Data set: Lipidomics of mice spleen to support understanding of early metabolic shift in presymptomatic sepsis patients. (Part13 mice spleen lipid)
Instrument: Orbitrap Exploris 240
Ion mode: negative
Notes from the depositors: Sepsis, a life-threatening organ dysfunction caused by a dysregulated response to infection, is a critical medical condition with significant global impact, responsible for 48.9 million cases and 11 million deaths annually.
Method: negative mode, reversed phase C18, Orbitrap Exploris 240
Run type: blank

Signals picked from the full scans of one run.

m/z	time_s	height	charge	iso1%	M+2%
731.177	1050	2.3e4	-	-	-
637.834	1051	3.3e4	-	-	-
798.807	1051	2.5e4	-	-	-
721.801	1051	2.4e4	-	-	-
562.823	1052	3.3e4	-	-	-
384.896	1052	2.6e4	-	-	-
583.117	1052	2.4e4	-	-	-
438.874	1052	2.8e4	-	-	-
453.867	1054	3.3e4	-	-	-
494.836	1054	2.4e4	-	-	-
297.047	1054	2.3e4	-	-	-
666.059	1054	3.0e4	-	-	-
257.919	1054	2.9e4	-	-	-
803.831	1054	2.7e4	-	-	-
331.979	1054	2.7e4	-	-	-
571.869	1054	2.4e4	-	-	-
458.128	1054	2.3e4	-	-	-
531.883	1056	4.9e4	-	-	-
634.891	1056	2.7e4	-	-	-
227.493	1056	2.5e4	-	-	-
626.548	1056	2.3e4	-	-	-
515.114	1057	3.5e4	-	-	-
353.200	1057	3.3e4	-	-	-
604.197	1057	2.5e4	-	-	-
734.829	1058	3.1e4	-	-	-
521.854	1058	2.8e4	-	-	-
556.874	1058	2.3e4	-	-	-
322.872	1058	2.3e4	-	-	-
630.810	1058	2.3e4	-	-	-
307.935	1058	3.0e4	-	-	-
692.790	1058	2.6e4	-	-	-
239.067	1058	2.4e4	-	-	-
585.828	1059	3.0e4	-	-	-
201.941	1059	2.8e4	-	-	-
744.140	1059	2.7e4	-	-	-
757.834	1059	2.3e4	-	-	-
724.799	1060	2.5e4	-	-	-
854.830	1060	3.1e4	-	-	-
363.942	1060	2.9e4	-	-	-
506.861	1060	2.9e4	-	-	-
